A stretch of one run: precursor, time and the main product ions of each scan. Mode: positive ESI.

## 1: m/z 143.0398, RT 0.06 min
-----
60.9581 2
60.9871 3
78.9973 5
83.9301 2
84.9599 55
97.0078 24
102.0131 9
102.9705 8
120.0238 100
120.9810 3
-----

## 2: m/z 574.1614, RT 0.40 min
-----
149.9947 4
159.0280 6
174.0390 100
290.0845 11
306.0812 43
458.4905 6
556.2262 5
-----

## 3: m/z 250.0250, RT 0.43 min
-----
134.0324 4
151.0488 4
166.1457 4
185.9296 4
203.9388 16
208.9449 6
208.9988 6
226.9542 7
227.0094 100
245.0191 49
-----

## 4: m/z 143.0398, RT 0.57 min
-----
60.9582 2
60.9870 3
78.9974 6
84.9599 35
97.0078 23
102.0132 7
102.9704 6
120.0238 100
120.9810 2
143.0404 2
-----

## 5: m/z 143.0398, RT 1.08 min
-----
60.9583 2
60.9869 4
78.9974 5
84.9599 45
97.0078 24
102.0132 8
102.9705 7
120.0238 100
120.9810 2
143.0400 2
-----

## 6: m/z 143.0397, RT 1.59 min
-----
60.9581 2
60.9870 3
78.9973 6
84.9599 39
97.0077 24
102.0131 7
102.9703 6
120.0237 100
121.0268 1
143.0398 1
-----

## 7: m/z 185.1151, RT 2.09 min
-----
84.9599 100
102.9704 14
120.9814 3
125.9864 12
143.9972 18
162.0077 3
185.1152 40
-----

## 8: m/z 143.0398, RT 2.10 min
-----
60.9582 3
60.9869 3
78.9973 7
79.0181 3
84.9599 26
97.0078 24
102.0132 9
102.9705 5
120.0238 100
120.9809 2
-----

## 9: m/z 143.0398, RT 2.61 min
-----
60.9582 4
60.9870 3
78.9973 6
79.0181 2
84.9599 18
97.0077 25
102.0131 8
102.9704 2
120.0238 100
143.0396 2
-----

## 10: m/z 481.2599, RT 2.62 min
-----
61.0110 2
112.1094 2
132.1403 2
162.0776 100
179.1039 23
219.1361 21
319.2242 33
324.1131 3
381.1661 3
481.2586 44
-----

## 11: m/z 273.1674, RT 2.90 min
-----
84.9599 6
208.9552 24
232.9279 12
273.1667 100
-----

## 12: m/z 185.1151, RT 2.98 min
-----
60.9581 4
73.9616 2
84.9599 100
102.9704 17
120.9806 4
122.8767 3
125.9866 4
143.9969 17
162.0064 3
185.1151 59
-----

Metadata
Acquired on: Q Exactive
Material: Sigma chemical standard mixture
Run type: standard
Method: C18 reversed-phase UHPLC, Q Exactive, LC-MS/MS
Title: ONR - Primary - Standards
Keywords: metabolomics, ONR, SEED, Standards
Accession: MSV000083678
